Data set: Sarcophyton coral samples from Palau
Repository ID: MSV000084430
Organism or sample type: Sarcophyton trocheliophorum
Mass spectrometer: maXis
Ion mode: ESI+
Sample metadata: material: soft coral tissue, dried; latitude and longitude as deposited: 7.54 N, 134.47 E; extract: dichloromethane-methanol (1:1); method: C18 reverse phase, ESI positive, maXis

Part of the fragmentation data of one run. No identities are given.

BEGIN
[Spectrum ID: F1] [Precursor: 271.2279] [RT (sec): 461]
m=105.0397 i=0.64
m=107.0557 i=0.58
m=109.0723 i=0.48
m=119.0574 i=0.72
m=121.0728 i=0.49
m=123.0891 i=0.39
m=133.0747 i=0.61
m=145.0774 i=0.78
m=147.0916 i=0.52
m=149.1086 i=0.46
m=159.0933 i=1.00
m=161.1094 i=0.61
m=163.1247 i=0.39
m=173.1100 i=0.59
m=187.1271 i=0.57
m=201.1436 i=0.56
m=215.1609 i=0.42
m=271.2274 i=0.66
END

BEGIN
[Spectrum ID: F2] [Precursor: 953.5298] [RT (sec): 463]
m=107.0573 i=0.02
m=184.0519 i=0.04
m=337.1687 i=0.08
m=338.1730 i=0.02
m=340.1856 i=0.03
m=355.1766 i=0.03
m=390.0286 i=0.03
m=639.4013 i=0.03
m=651.3038 i=0.07
m=652.2986 i=0.05
m=671.3820 i=0.02
m=705.3508 i=0.04
m=706.3467 i=0.03
m=791.4807 i=0.02
m=949.5801 i=0.03
m=950.5961 i=0.03
m=951.5952 i=0.05
m=953.5313 i=1.00
END

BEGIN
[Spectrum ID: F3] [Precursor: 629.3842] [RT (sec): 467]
m=107.0556 i=0.20
m=121.0726 i=0.18
m=145.0751 i=0.20
m=147.0909 i=0.20
m=151.0877 i=0.28
m=177.0692 i=0.33
m=189.0690 i=0.17
m=195.0988 i=0.25
m=223.1303 i=0.17
m=237.1469 i=0.18
m=251.1640 i=0.22
m=255.1587 i=0.32
m=269.1746 i=0.28
m=279.1609 i=0.29
m=297.1732 i=1.00
m=298.1760 i=0.22
m=315.1849 i=0.91
m=627.4111 i=0.18
END

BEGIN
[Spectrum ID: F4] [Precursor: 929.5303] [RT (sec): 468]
m=104.0765 i=0.02
m=159.0925 i=0.02
m=175.0547 i=0.02
m=184.0530 i=0.10
m=259.1971 i=0.02
m=331.2220 i=0.02
m=333.2333 i=0.03
m=341.1995 i=0.02
m=355.1775 i=0.03
m=368.0450 i=0.03
m=566.5449 i=0.08
m=653.3093 i=0.05
m=654.3168 i=0.04
m=679.3301 i=0.05
m=926.6993 i=0.02
m=927.5231 i=0.02
m=927.5925 i=0.03
m=929.5293 i=1.00
END

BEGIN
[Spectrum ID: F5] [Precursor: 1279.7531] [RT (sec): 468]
m=337.1681 i=1.00
m=338.1730 i=0.15
m=339.1877 i=0.12
m=355.1790 i=0.19
m=356.1863 i=0.06
m=518.4899 i=0.10
m=520.4940 i=0.08
m=639.3951 i=0.07
m=643.4278 i=0.12
m=651.3679 i=0.46
m=652.3723 i=0.26
m=653.3765 i=0.11
m=655.4058 i=0.23
m=656.3960 i=0.15
m=657.4034 i=0.16
m=658.4203 i=0.13
m=659.4287 i=0.08
m=671.3990 i=0.12
END

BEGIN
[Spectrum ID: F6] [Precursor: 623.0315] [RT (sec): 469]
m=289.9297 i=0.05
m=331.9446 i=0.06
m=333.1570 i=0.25
m=334.1621 i=0.06
m=351.9519 i=0.05
m=353.9445 i=0.04
m=393.9640 i=0.17
m=395.9609 i=0.04
m=413.9703 i=0.11
m=415.9650 i=0.10
m=455.9830 i=0.15
m=457.9786 i=0.05
m=475.9898 i=0.15
m=477.9855 i=0.31
m=540.0040 i=0.86
m=541.0070 i=0.10
m=558.0142 i=0.29
m=623.0320 i=1.00
END

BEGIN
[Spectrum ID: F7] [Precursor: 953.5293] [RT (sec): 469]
m=163.0894 i=0.01
m=297.1790 i=0.01
m=338.1743 i=0.01
m=355.1768 i=0.01
m=390.0344 i=0.01
m=405.1335 i=0.02
m=517.2753 i=0.01
m=639.4121 i=0.01
m=651.3613 i=0.01
m=652.3793 i=0.01
m=677.3147 i=0.07
m=678.3104 i=0.02
m=679.3295 i=0.07
m=680.3311 i=0.02
m=791.4749 i=0.02
m=950.5687 i=0.01
m=951.5824 i=0.02
m=953.5280 i=1.00
END

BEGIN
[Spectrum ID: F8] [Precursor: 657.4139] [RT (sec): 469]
m=174.0784 i=0.08
m=311.1511 i=0.14
m=323.1882 i=0.07
m=325.1658 i=0.18
m=339.1835 i=0.38
m=340.1895 i=0.55
m=341.1971 i=0.41
m=342.2009 i=0.09
m=343.2130 i=0.06
m=355.1794 i=0.70
m=356.1826 i=0.15
m=357.1942 i=0.20
m=369.1586 i=0.11
m=371.1739 i=0.09
m=373.1903 i=0.10
m=654.5657 i=0.11
m=655.3994 i=1.00
m=657.4124 i=0.50
END

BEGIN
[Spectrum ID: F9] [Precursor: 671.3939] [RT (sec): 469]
m=325.1299 i=0.46
m=339.1500 i=0.14
m=339.1846 i=0.38
m=340.1887 i=0.19
m=341.1974 i=0.38
m=353.1624 i=0.17
m=354.1672 i=0.13
m=355.1787 i=1.00
m=356.1840 i=0.33
m=357.1954 i=0.31
m=371.1746 i=0.52
m=373.1917 i=0.22
m=385.1570 i=0.15
m=387.1728 i=0.21
m=528.5110 i=0.17
m=546.5206 i=0.15
m=669.3866 i=0.33
m=671.3942 i=0.73
END

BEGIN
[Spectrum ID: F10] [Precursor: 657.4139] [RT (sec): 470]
m=174.0789 i=0.18
m=257.1369 i=0.15
m=311.1507 i=0.77
m=312.1537 i=0.12
m=325.1676 i=0.25
m=326.1701 i=0.10
m=339.1835 i=0.74
m=340.1895 i=1.00
m=341.1972 i=0.87
m=342.2035 i=0.17
m=355.1791 i=0.41
m=356.1822 i=0.10
m=357.1939 i=0.34
m=369.1590 i=0.14
m=373.1913 i=0.15
m=654.5646 i=0.13
m=655.3983 i=0.63
m=657.4141 i=0.77
END

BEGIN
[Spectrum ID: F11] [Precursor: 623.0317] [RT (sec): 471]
m=287.9341 i=0.05
m=289.9310 i=0.07
m=331.9428 i=0.09
m=333.1562 i=0.05
m=351.9508 i=0.07
m=353.9460 i=0.05
m=393.9626 i=0.19
m=413.9706 i=0.11
m=415.9662 i=0.12
m=455.9826 i=0.15
m=457.9778 i=0.05
m=475.9881 i=0.17
m=477.9857 i=0.33
m=478.9829 i=0.04
m=540.0041 i=0.89
m=541.0068 i=0.10
m=558.0157 i=0.26
m=623.0315 i=1.00
END

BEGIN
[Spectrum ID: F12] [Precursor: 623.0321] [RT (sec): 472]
m=269.9229 i=0.03
m=289.9296 i=0.05
m=331.9441 i=0.07
m=351.9508 i=0.05
m=393.9632 i=0.15
m=413.9699 i=0.07
m=415.9658 i=0.10
m=455.9814 i=0.12
m=457.9790 i=0.04
m=475.9908 i=0.16
m=477.9848 i=0.25
m=540.0035 i=0.77
m=541.0058 i=0.07
m=558.0147 i=0.26
m=621.3934 i=0.04
m=623.0311 i=1.00
END

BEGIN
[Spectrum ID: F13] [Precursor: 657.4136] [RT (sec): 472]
m=311.1512 i=0.42
m=323.1885 i=0.13
m=325.1695 i=0.23
m=325.2013 i=0.14
m=339.1831 i=0.60
m=340.1874 i=0.50
m=341.1981 i=0.70
m=355.1782 i=0.81
m=356.1830 i=0.17
m=357.1969 i=0.38
m=369.1569 i=0.16
m=371.1729 i=0.38
m=373.1543 i=0.16
m=373.1903 i=0.17
m=654.5765 i=0.17
m=655.3967 i=0.78
m=655.5695 i=0.19
m=657.4146 i=1.00
END

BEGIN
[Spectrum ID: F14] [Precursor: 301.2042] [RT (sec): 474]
m=91.0226 i=0.38
m=93.0376 i=0.51
m=105.0413 i=0.55
m=107.0553 i=0.60
m=109.0342 i=0.35
m=119.0574 i=0.55
m=121.0729 i=0.66
m=131.0596 i=0.54
m=133.0741 i=0.34
m=135.0908 i=0.43
m=143.0593 i=0.50
m=145.0750 i=0.63
m=149.0713 i=0.60
m=159.0936 i=0.56
m=161.0734 i=0.38
m=163.0888 i=0.56
m=173.1100 i=0.50
m=175.0901 i=1.00
END

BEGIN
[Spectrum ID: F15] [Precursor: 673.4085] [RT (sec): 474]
m=202.0406 i=0.16
m=311.1504 i=0.41
m=325.1289 i=0.49
m=339.1491 i=0.34
m=339.1820 i=0.55
m=340.1850 i=0.24
m=341.1980 i=0.45
m=343.2139 i=0.19
m=354.1695 i=0.30
m=355.1784 i=1.00
m=356.1835 i=0.27
m=357.1934 i=0.46
m=371.1747 i=0.60
m=372.1808 i=0.16
m=373.1883 i=0.25
m=546.5247 i=0.17
m=671.3933 i=0.59
m=673.4051 i=0.66
END

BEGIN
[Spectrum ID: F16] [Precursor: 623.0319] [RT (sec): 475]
m=289.9305 i=0.05
m=331.9439 i=0.10
m=351.9503 i=0.07
m=353.9436 i=0.04
m=373.9554 i=0.04
m=391.9668 i=0.04
m=393.9631 i=0.16
m=413.9680 i=0.11
m=415.9655 i=0.13
m=455.9818 i=0.14
m=457.9799 i=0.06
m=475.9899 i=0.16
m=477.9848 i=0.31
m=478.9826 i=0.05
m=540.0034 i=0.84
m=541.0070 i=0.09
m=558.0143 i=0.29
m=623.0309 i=1.00
END

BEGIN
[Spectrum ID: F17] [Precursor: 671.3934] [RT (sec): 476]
m=188.0239 i=0.17
m=202.0402 i=0.19
m=257.0637 i=0.14
m=311.1499 i=0.41
m=312.1554 i=0.12
m=325.1312 i=0.56
m=339.1478 i=0.48
m=339.1815 i=0.63
m=340.1509 i=0.13
m=340.1863 i=0.18
m=341.1983 i=0.30
m=354.1695 i=0.33
m=355.1786 i=1.00
m=356.1838 i=0.27
m=357.1915 i=0.20
m=371.1736 i=0.41
m=669.3939 i=0.13
m=671.3911 i=0.40
END

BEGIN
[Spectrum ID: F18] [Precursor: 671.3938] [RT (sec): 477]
m=202.0419 i=0.10
m=257.0631 i=0.09
m=262.2382 i=0.07
m=311.1513 i=0.14
m=323.1869 i=0.11
m=325.1289 i=0.13
m=339.1475 i=0.23
m=339.1833 i=0.31
m=340.1869 i=0.07
m=341.1970 i=0.09
m=354.1719 i=0.13
m=355.1783 i=1.00
m=356.1819 i=0.30
m=357.1935 i=0.15
m=371.1725 i=0.14
m=528.5054 i=0.07
m=669.3809 i=0.08
m=671.3942 i=0.17
END

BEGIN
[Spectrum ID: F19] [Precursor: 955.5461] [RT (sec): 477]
m=679.3335 i=0.09
m=680.3350 i=0.04
m=681.3330 i=0.01
m=793.4930 i=0.01
m=955.5446 i=1.00
END

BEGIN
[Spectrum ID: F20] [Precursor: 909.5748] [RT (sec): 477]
m=104.0778 i=0.03
m=184.0518 i=0.05
m=390.0262 i=0.03
m=459.3012 i=0.16
m=460.3056 i=0.06
m=473.2514 i=0.04
m=501.2427 i=0.06
m=653.3107 i=0.04
m=654.3277 i=0.03
m=655.3354 i=0.04
m=849.5594 i=0.08
m=850.5591 i=0.05
m=851.5575 i=0.05
m=852.5660 i=0.02
m=905.5286 i=0.42
m=906.5307 i=0.73
m=907.5363 i=0.29
m=909.5759 i=1.00
END

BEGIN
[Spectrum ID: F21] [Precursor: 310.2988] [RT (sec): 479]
m=69.0346 i=0.14
m=81.0355 i=0.08
m=83.0523 i=0.07
m=93.0377 i=0.08
m=97.0317 i=0.07
m=97.0700 i=0.11
m=105.0408 i=0.08
m=107.0550 i=0.12
m=109.0718 i=0.08
m=111.0483 i=0.09
m=114.0619 i=0.08
m=123.0903 i=0.06
m=125.0678 i=0.06
m=128.0800 i=0.06
m=135.0906 i=0.25
m=149.1087 i=0.09
m=293.2704 i=0.06
m=310.2987 i=1.00
END

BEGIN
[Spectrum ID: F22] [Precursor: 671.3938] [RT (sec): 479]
m=262.2400 i=0.15
m=325.1312 i=0.14
m=325.2023 i=0.12
m=339.1843 i=0.50
m=341.1975 i=0.22
m=353.1631 i=0.15
m=355.1792 i=1.00
m=356.1828 i=0.36
m=357.1939 i=0.24
m=359.2092 i=0.10
m=371.1726 i=0.23
m=373.1916 i=0.11
m=385.1546 i=0.11
m=528.5147 i=0.18
m=529.5127 i=0.10
m=546.5219 i=0.25
m=669.3876 i=0.25
m=671.4003 i=0.46
END

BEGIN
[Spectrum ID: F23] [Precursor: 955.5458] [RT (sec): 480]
m=347.0850 i=0.01
m=491.2564 i=0.01
m=653.3147 i=0.07
m=654.3207 i=0.02
m=655.3150 i=0.01
m=679.3348 i=0.01
m=705.3444 i=0.02
m=706.3492 i=0.01
m=707.3548 i=0.01
m=793.4954 i=0.01
m=955.5455 i=1.00
END

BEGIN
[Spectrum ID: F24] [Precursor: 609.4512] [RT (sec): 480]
m=93.0377 i=0.17
m=107.0556 i=0.16
m=121.0737 i=0.21
m=133.0742 i=0.21
m=135.0907 i=0.33
m=145.0768 i=0.19
m=147.0916 i=0.21
m=159.0932 i=0.16
m=161.1092 i=0.16
m=173.1108 i=0.19
m=201.1434 i=0.20
m=215.1607 i=0.22
m=267.1965 i=0.24
m=285.2072 i=0.25
m=307.2149 i=1.00
m=308.2178 i=0.18
m=359.2506 i=0.15
m=609.4499 i=0.66
END

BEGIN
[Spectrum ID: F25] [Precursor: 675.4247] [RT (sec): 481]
m=325.2040 i=0.30
m=327.1835 i=0.21
m=339.1813 i=0.32
m=341.1984 i=0.65
m=342.1993 i=0.17
m=343.2139 i=0.69
m=355.1776 i=0.68
m=356.1829 i=0.35
m=357.1933 i=0.69
m=359.2116 i=0.22
m=371.1749 i=0.37
m=373.1904 i=0.26
m=385.1593 i=0.19
m=387.1685 i=0.18
m=389.1837 i=0.26
m=672.4077 i=0.19
m=673.4160 i=1.00
m=675.4276 i=0.55
END

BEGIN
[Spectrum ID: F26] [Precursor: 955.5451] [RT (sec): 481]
m=347.0850 i=0.01
m=491.2583 i=0.01
m=653.3163 i=0.09
m=654.3202 i=0.03
m=655.3199 i=0.01
m=679.3297 i=0.01
m=705.3474 i=0.03
m=706.3529 i=0.01
m=793.4911 i=0.02
m=794.4937 i=0.01
m=955.5458 i=1.00
END

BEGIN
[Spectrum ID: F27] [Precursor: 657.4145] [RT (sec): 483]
m=255.1203 i=0.12
m=323.1864 i=0.13
m=327.1786 i=0.12
m=339.1832 i=0.76
m=340.1879 i=0.40
m=341.1989 i=0.54
m=342.2040 i=0.15
m=343.2142 i=0.16
m=353.1613 i=0.11
m=355.1786 i=1.00
m=356.1832 i=0.31
m=357.1935 i=0.35
m=371.1749 i=0.29
m=373.1921 i=0.21
m=654.3909 i=0.13
m=654.5682 i=0.28
m=655.3979 i=0.98
m=657.4144 i=0.79
END

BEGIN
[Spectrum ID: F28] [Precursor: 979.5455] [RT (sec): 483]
m=184.0517 i=0.01
m=347.0839 i=0.01
m=405.1288 i=0.01
m=543.2958 i=0.01
m=677.3174 i=0.07
m=678.3206 i=0.02
m=679.3245 i=0.01
m=705.3467 i=0.05
m=706.3510 i=0.02
m=817.4915 i=0.02
m=818.4948 i=0.01
m=979.5459 i=1.00
END

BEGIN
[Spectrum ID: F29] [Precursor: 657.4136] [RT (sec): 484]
m=255.1196 i=0.08
m=311.1858 i=0.07
m=338.1757 i=0.10
m=339.1834 i=0.40
m=340.1884 i=0.24
m=341.1963 i=0.39
m=342.1995 i=0.08
m=343.2104 i=0.07
m=355.1790 i=0.89
m=356.1811 i=0.20
m=357.1947 i=0.22
m=371.1745 i=0.20
m=373.1906 i=0.13
m=654.4085 i=0.11
m=654.5655 i=0.21
m=655.3979 i=1.00
m=655.5708 i=0.13
m=657.4127 i=0.55
END

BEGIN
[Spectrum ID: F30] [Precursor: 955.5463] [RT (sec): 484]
m=93.0386 i=0.04
m=157.0790 i=0.04
m=163.0385 i=0.04
m=173.1095 i=0.04
m=285.2080 i=0.05
m=331.2152 i=0.14
m=355.1792 i=0.04
m=359.2494 i=0.04
m=518.4924 i=0.03
m=641.4210 i=0.04
m=653.3116 i=0.08
m=654.3202 i=0.05
m=655.3931 i=0.04
m=679.3264 i=0.05
m=777.4986 i=0.05
m=953.5390 i=0.04
m=953.5853 i=0.06
m=955.5445 i=1.00
END

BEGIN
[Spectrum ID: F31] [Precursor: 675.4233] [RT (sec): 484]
m=325.2032 i=0.29
m=339.1838 i=0.57
m=340.1881 i=0.23
m=341.1975 i=0.92
m=343.1770 i=0.22
m=343.2137 i=0.30
m=355.1804 i=0.75
m=356.1825 i=0.35
m=357.1940 i=0.61
m=359.2097 i=0.21
m=371.1721 i=0.32
m=373.1886 i=0.34
m=387.1712 i=0.23
m=389.1848 i=0.24
m=547.5291 i=0.16
m=672.4016 i=0.22
m=673.4122 i=1.00
m=675.4238 i=0.92
END

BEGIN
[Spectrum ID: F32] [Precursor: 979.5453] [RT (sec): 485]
m=333.1566 i=0.01
m=339.1798 i=0.01
m=341.2023 i=0.01
m=347.0823 i=0.01
m=357.1967 i=0.01
m=369.1642 i=0.01
m=373.1881 i=0.01
m=405.1322 i=0.02
m=627.4433 i=0.01
m=659.4220 i=0.01
m=677.3182 i=0.09
m=678.3223 i=0.03
m=705.3499 i=0.07
m=706.3559 i=0.02
m=817.4880 i=0.01
m=976.5756 i=0.01
m=977.6271 i=0.02
m=979.5452 i=1.00
END

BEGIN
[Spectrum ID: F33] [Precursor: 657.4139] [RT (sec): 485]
m=325.1677 i=0.07
m=338.1744 i=0.07
m=339.1821 i=0.33
m=340.1893 i=0.23
m=341.1973 i=0.28
m=342.2021 i=0.09
m=343.2144 i=0.08
m=355.1788 i=0.80
m=356.1820 i=0.22
m=357.1940 i=0.23
m=371.1747 i=0.19
m=373.1896 i=0.18
m=534.5213 i=0.08
m=654.4182 i=0.26
m=654.5689 i=0.21
m=655.4008 i=1.00
m=655.5692 i=0.13
m=657.4143 i=0.62
END

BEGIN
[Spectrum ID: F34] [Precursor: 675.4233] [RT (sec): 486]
m=317.1605 i=0.24
m=339.1834 i=0.57
m=340.1840 i=0.17
m=341.1986 i=0.79
m=342.1999 i=0.16
m=343.1816 i=0.22
m=343.2133 i=0.30
m=355.1784 i=0.98
m=356.1820 i=0.26
m=357.1941 i=0.58
m=371.1755 i=0.49
m=373.1898 i=0.41
m=387.1683 i=0.26
m=389.1832 i=0.21
m=547.5285 i=0.24
m=672.3978 i=0.27
m=673.4104 i=1.00
m=675.4244 i=0.66
END

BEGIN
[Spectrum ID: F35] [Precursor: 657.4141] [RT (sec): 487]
m=323.1871 i=0.11
m=337.1665 i=0.14
m=338.1727 i=0.15
m=339.1834 i=0.87
m=340.1896 i=0.28
m=341.1983 i=0.51
m=343.2164 i=0.19
m=355.1788 i=1.00
m=356.1816 i=0.20
m=357.1918 i=0.45
m=358.1989 i=0.13
m=371.1761 i=0.29
m=373.1918 i=0.27
m=534.5216 i=0.12
m=654.5657 i=0.35
m=655.4010 i=0.95
m=655.5682 i=0.15
m=657.4146 i=0.77
END

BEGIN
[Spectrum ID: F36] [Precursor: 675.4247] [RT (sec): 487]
m=317.1597 i=0.24
m=327.1814 i=0.12
m=339.1817 i=0.49
m=341.1967 i=0.44
m=342.2030 i=0.17
m=343.1790 i=0.32
m=355.1788 i=1.00
m=356.1795 i=0.34
m=357.1927 i=0.40
m=371.1719 i=0.33
m=373.1914 i=0.21
m=387.1679 i=0.20
m=529.5151 i=0.15
m=541.3668 i=0.20
m=547.5223 i=0.12
m=672.4014 i=0.14
m=673.4104 i=0.89
m=675.4279 i=0.82
END

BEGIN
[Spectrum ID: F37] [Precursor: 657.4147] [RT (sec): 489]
m=310.1784 i=0.21
m=338.1729 i=0.17
m=339.1838 i=0.74
m=340.1902 i=0.22
m=341.1999 i=0.59
m=342.2028 i=0.17
m=343.2096 i=0.16
m=353.1596 i=0.13
m=355.1790 i=0.89
m=356.1801 i=0.24
m=357.1909 i=0.32
m=371.1721 i=0.53
m=373.1873 i=0.24
m=654.4108 i=0.14
m=654.5676 i=0.41
m=655.3979 i=0.87
m=655.5725 i=0.27
m=657.4152 i=1.00
END

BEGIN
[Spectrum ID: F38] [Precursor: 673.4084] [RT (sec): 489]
m=262.2387 i=0.26
m=297.1363 i=0.08
m=339.1829 i=0.26
m=341.1983 i=0.23
m=343.1795 i=0.11
m=355.1787 i=1.00
m=356.1832 i=0.34
m=357.1931 i=0.21
m=371.1754 i=0.30
m=372.1792 i=0.08
m=373.1892 i=0.14
m=387.1703 i=0.18
m=389.1864 i=0.08
m=528.5077 i=0.26
m=546.5224 i=0.27
m=547.5253 i=0.15
m=671.3989 i=0.30
m=673.4094 i=0.67
END

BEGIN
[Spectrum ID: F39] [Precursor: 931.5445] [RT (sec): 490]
m=184.0502 i=0.02
m=267.1651 i=0.01
m=300.2828 i=0.01
m=333.2344 i=0.01
m=368.0384 i=0.01
m=517.2806 i=0.01
m=566.5486 i=0.04
m=567.5568 i=0.01
m=655.3354 i=0.05
m=656.3370 i=0.02
m=657.3358 i=0.01
m=679.3303 i=0.06
m=680.3356 i=0.03
m=769.4866 i=0.01
m=770.4916 i=0.01
m=928.6734 i=0.01
m=929.6452 i=0.01
m=931.5444 i=1.00
END

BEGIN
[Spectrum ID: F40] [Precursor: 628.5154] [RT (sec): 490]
m=84.9954 i=0.12
m=95.0534 i=0.04
m=135.0898 i=0.02
m=144.0761 i=0.03
m=145.0244 i=0.11
m=151.1232 i=0.12
m=169.1356 i=0.12
m=204.1037 i=0.04
m=237.0559 i=0.05
m=239.2204 i=0.02
m=257.2322 i=0.02
m=295.1772 i=0.02
m=338.1755 i=0.03
m=339.1833 i=0.02
m=625.0452 i=0.02
m=625.4172 i=0.07
m=626.4210 i=0.07
m=628.5154 i=1.00
END

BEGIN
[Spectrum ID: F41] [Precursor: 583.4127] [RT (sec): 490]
m=107.0560 i=0.69
m=119.0573 i=0.90
m=121.0735 i=0.51
m=131.0582 i=0.74
m=133.0752 i=0.84
m=145.0750 i=0.85
m=147.0930 i=0.69
m=157.0775 i=1.00
m=159.0927 i=0.68
m=161.1098 i=0.64
m=171.0945 i=1.00
m=173.1094 i=0.66
m=183.0956 i=0.61
m=185.1105 i=0.52
m=209.1144 i=0.82
m=259.1903 i=0.51
m=309.2296 i=0.61
m=333.2314 i=0.71
END

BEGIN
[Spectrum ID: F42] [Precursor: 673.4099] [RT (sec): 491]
m=262.2399 i=0.58
m=297.1350 i=0.19
m=308.2810 i=0.23
m=339.1827 i=0.58
m=341.1986 i=0.37
m=355.1792 i=0.97
m=356.1826 i=0.49
m=357.1927 i=0.36
m=371.1770 i=0.44
m=372.1773 i=0.30
m=373.1909 i=0.21
m=387.1677 i=0.36
m=528.5133 i=0.66
m=529.5131 i=0.30
m=546.5227 i=0.75
m=547.5279 i=0.24
m=671.3960 i=0.75
m=673.4079 i=1.00
END

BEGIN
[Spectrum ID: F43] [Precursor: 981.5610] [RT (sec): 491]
m=333.2287 i=0.01
m=517.2722 i=0.01
m=679.3319 i=0.08
m=680.3344 i=0.03
m=681.3391 i=0.01
m=705.3478 i=0.03
m=706.3547 i=0.01
m=819.5042 i=0.01
m=820.5120 i=0.01
m=979.5493 i=0.01
m=981.5608 i=1.00
END

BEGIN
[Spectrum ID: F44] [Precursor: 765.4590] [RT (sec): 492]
m=104.0769 i=0.01
m=121.0743 i=0.01
m=124.9722 i=0.02
m=184.0524 i=0.81
m=185.0569 i=0.04
m=333.2324 i=0.01
m=428.3692 i=0.01
m=489.2415 i=0.17
m=490.2437 i=0.04
m=491.2491 i=0.01
m=517.2736 i=0.14
m=518.2775 i=0.04
m=581.4789 i=0.01
m=762.5496 i=0.01
m=763.4985 i=0.02
m=765.4568 i=1.00
END

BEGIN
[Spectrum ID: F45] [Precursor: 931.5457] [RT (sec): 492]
m=184.0509 i=0.15
m=285.2054 i=0.03
m=315.1848 i=0.03
m=357.1884 i=0.03
m=517.2853 i=0.03
m=566.5468 i=0.20
m=567.5514 i=0.10
m=618.3362 i=0.03
m=655.3272 i=0.04
m=679.3298 i=0.14
m=765.4596 i=0.09
m=873.5469 i=0.04
m=927.5502 i=0.03
m=928.5540 i=0.03
m=928.6108 i=0.04
m=928.6862 i=0.07
m=929.5455 i=0.05
m=931.5452 i=1.00
END

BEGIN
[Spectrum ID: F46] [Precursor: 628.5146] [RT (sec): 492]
m=84.9952 i=0.17
m=95.0537 i=0.08
m=105.0408 i=0.05
m=144.0757 i=0.08
m=145.0245 i=0.09
m=151.1253 i=0.09
m=169.1362 i=0.05
m=204.1034 i=0.06
m=237.0572 i=0.06
m=338.1747 i=0.04
m=339.1805 i=0.07
m=341.1970 i=0.05
m=356.1828 i=0.04
m=625.0430 i=0.05
m=625.4136 i=0.25
m=626.4255 i=0.14
m=626.5052 i=0.05
m=628.5148 i=1.00
END

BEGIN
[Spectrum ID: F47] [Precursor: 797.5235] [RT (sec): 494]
m=109.0705 i=0.06
m=119.0575 i=0.07
m=121.0724 i=0.08
m=131.0573 i=0.07
m=133.0746 i=0.07
m=145.0778 i=0.06
m=159.0938 i=0.10
m=161.1086 i=0.14
m=171.0956 i=0.07
m=184.0522 i=1.00
m=199.1261 i=0.06
m=241.1793 i=0.07
m=267.1971 i=0.10
m=285.2076 i=0.07
m=333.2310 i=0.51
m=334.2343 i=0.13
m=359.2504 i=0.10
m=635.4664 i=0.06
END

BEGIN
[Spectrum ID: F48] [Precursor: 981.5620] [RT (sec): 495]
m=184.0506 i=0.02
m=285.2105 i=0.01
m=339.1766 i=0.01
m=342.2142 i=0.01
m=347.0860 i=0.01
m=405.1284 i=0.01
m=544.3632 i=0.01
m=662.4433 i=0.01
m=679.3322 i=0.10
m=680.3333 i=0.03
m=681.3377 i=0.01
m=705.3411 i=0.04
m=706.3480 i=0.01
m=819.5063 i=0.01
m=820.5019 i=0.01
m=979.5431 i=0.02
m=979.5939 i=0.01
m=981.5618 i=1.00
END

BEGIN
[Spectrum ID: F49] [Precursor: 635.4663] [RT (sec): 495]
m=119.0558 i=0.47
m=121.0746 i=0.49
m=133.0750 i=0.43
m=147.0921 i=0.39
m=159.0931 i=0.46
m=161.1093 i=0.50
m=171.0952 i=0.35
m=185.1141 i=0.29
m=187.1267 i=0.32
m=197.1088 i=0.30
m=285.2081 i=0.37
m=324.1944 i=0.64
m=333.2314 i=0.66
m=338.1763 i=0.45
m=339.1825 i=0.48
m=369.1549 i=0.59
m=633.4247 i=0.33
m=635.4642 i=1.00
END

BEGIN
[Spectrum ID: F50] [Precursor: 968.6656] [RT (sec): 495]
m=104.0770 i=0.07
m=132.0750 i=0.05
m=184.0527 i=0.02
m=314.0896 i=0.08
m=333.1568 i=0.02
m=337.1712 i=0.02
m=339.1771 i=0.02
m=544.3615 i=0.64
m=545.3660 i=0.25
m=546.3647 i=0.04
m=547.3746 i=0.02
m=562.3708 i=0.24
m=563.3735 i=0.10
m=564.3821 i=0.03
m=642.3463 i=0.02
m=965.6097 i=0.03
m=966.6040 i=0.02
m=968.6672 i=1.00
END

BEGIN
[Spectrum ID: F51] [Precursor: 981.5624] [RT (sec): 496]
m=343.2006 i=0.01
m=355.1865 i=0.01
m=357.1977 i=0.01
m=405.1216 i=0.01
m=452.3189 i=0.01
m=544.3650 i=0.01
m=653.3177 i=0.01
m=679.3364 i=0.04
m=680.3318 i=0.02
m=681.3438 i=0.01
m=705.3506 i=0.02
m=706.3623 i=0.01
m=731.3655 i=0.03
m=732.3758 i=0.01
m=819.5056 i=0.01
m=977.6154 i=0.01
m=979.6730 i=0.01
m=981.5619 i=1.00
END

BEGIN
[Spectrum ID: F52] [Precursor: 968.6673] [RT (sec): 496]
m=104.0768 i=0.04
m=132.0755 i=0.05
m=178.0897 i=0.02
m=283.0071 i=0.01
m=314.0881 i=0.12
m=333.1599 i=0.02
m=339.1816 i=0.02
m=341.1989 i=0.02
m=371.1736 i=0.02
m=544.3621 i=0.64
m=545.3640 i=0.19
m=546.3696 i=0.05
m=562.3724 i=0.17
m=563.3738 i=0.08
m=564.3737 i=0.02
m=655.3975 i=0.02
m=966.6083 i=0.01
m=968.6672 i=1.00
END

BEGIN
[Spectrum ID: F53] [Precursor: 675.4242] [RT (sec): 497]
m=325.2039 i=0.16
m=339.1844 i=0.36
m=341.1981 i=1.00
m=342.2056 i=0.18
m=343.1774 i=0.19
m=355.1787 i=0.75
m=356.1827 i=0.25
m=357.1963 i=0.29
m=371.1734 i=0.28
m=373.1916 i=0.50
m=374.1932 i=0.16
m=387.1710 i=0.26
m=529.5135 i=0.31
m=547.5269 i=0.20
m=548.5308 i=0.18
m=672.4288 i=0.19
m=673.4146 i=0.82
m=675.4255 i=0.69
END

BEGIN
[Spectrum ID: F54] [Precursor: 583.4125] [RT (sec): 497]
m=84.9937 i=0.42
m=105.0390 i=0.48
m=119.0585 i=0.95
m=121.0725 i=0.70
m=133.0742 i=0.60
m=145.0744 i=0.53
m=149.1073 i=0.51
m=157.0782 i=0.74
m=159.0941 i=0.98
m=161.1076 i=0.49
m=171.0949 i=0.73
m=183.0974 i=0.50
m=211.1300 i=0.44
m=269.1638 i=1.00
m=269.2113 i=0.43
m=275.1604 i=0.48
m=580.6379 i=0.46
m=581.3959 i=0.45
END

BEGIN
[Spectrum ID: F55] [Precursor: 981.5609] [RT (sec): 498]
m=339.1851 i=0.01
m=347.0859 i=0.01
m=387.1682 i=0.01
m=544.3559 i=0.01
m=574.3934 i=0.01
m=653.3190 i=0.03
m=654.3223 i=0.01
m=679.3301 i=0.01
m=731.3638 i=0.05
m=732.3684 i=0.01
m=733.3705 i=0.01
m=819.5001 i=0.01
m=820.5019 i=0.01
m=978.5720 i=0.01
m=978.6253 i=0.01
m=979.5810 i=0.01
m=979.6616 i=0.01
m=981.5622 i=1.00
END

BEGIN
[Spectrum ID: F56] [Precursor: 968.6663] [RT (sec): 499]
m=104.0762 i=0.06
m=132.0771 i=0.03
m=133.0772 i=0.02
m=184.0516 i=0.02
m=314.0884 i=0.08
m=315.0880 i=0.02
m=544.3597 i=0.67
m=545.3644 i=0.23
m=546.3687 i=0.04
m=562.3717 i=0.20
m=563.3739 i=0.07
m=564.3869 i=0.02
m=639.4286 i=0.03
m=688.2997 i=0.02
m=907.5555 i=0.03
m=965.6680 i=0.02
m=966.5836 i=0.02
m=968.6671 i=1.00
END

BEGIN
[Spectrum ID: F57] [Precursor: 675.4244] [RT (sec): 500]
m=262.2381 i=0.11
m=325.2003 i=0.12
m=327.1834 i=0.13
m=327.2180 i=0.20
m=339.1799 i=0.30
m=341.1976 i=0.45
m=343.1754 i=0.20
m=343.2147 i=0.23
m=355.1765 i=0.30
m=356.1820 i=0.17
m=357.1920 i=0.23
m=371.1754 i=0.25
m=373.1875 i=0.16
m=387.1707 i=0.29
m=529.5140 i=0.17
m=547.5268 i=0.16
m=673.4071 i=0.43
m=675.4266 i=1.00
END

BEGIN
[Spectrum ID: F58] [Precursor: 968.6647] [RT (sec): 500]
m=104.0774 i=0.09
m=132.0755 i=0.04
m=184.0486 i=0.02
m=314.0877 i=0.11
m=544.3612 i=0.66
m=545.3638 i=0.20
m=546.3278 i=0.02
m=546.3622 i=0.02
m=562.3729 i=0.19
m=563.3723 i=0.08
m=564.3758 i=0.02
m=623.4117 i=0.02
m=655.3987 i=0.02
m=907.5460 i=0.02
m=965.5739 i=0.02
m=966.5934 i=0.02
m=966.6706 i=0.02
m=968.6649 i=1.00
END

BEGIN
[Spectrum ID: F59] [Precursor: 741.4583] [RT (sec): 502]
m=86.0644 i=0.02
m=104.0776 i=0.02
m=135.0912 i=0.03
m=145.0769 i=0.02
m=184.0523 i=0.46
m=185.0556 i=0.04
m=215.1592 i=0.02
m=307.2140 i=0.06
m=331.2138 i=0.02
m=491.2555 i=0.26
m=492.2616 i=0.08
m=493.2719 i=0.03
m=555.4936 i=0.04
m=738.5070 i=0.02
m=738.5501 i=0.03
m=739.4844 i=0.02
m=739.5590 i=0.02
m=741.4592 i=1.00
END

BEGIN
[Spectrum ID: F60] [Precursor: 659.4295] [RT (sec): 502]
m=325.2044 i=0.10
m=327.1819 i=0.12
m=339.1832 i=0.21
m=340.1890 i=0.16
m=341.1976 i=0.31
m=342.2020 i=0.11
m=343.2146 i=0.16
m=355.1787 i=0.37
m=356.1833 i=0.15
m=357.1953 i=0.27
m=371.1740 i=0.41
m=373.1894 i=0.16
m=516.5096 i=0.08
m=534.5240 i=0.10
m=638.4098 i=0.09
m=656.4119 i=0.20
m=657.4174 i=0.57
m=659.4308 i=1.00
END
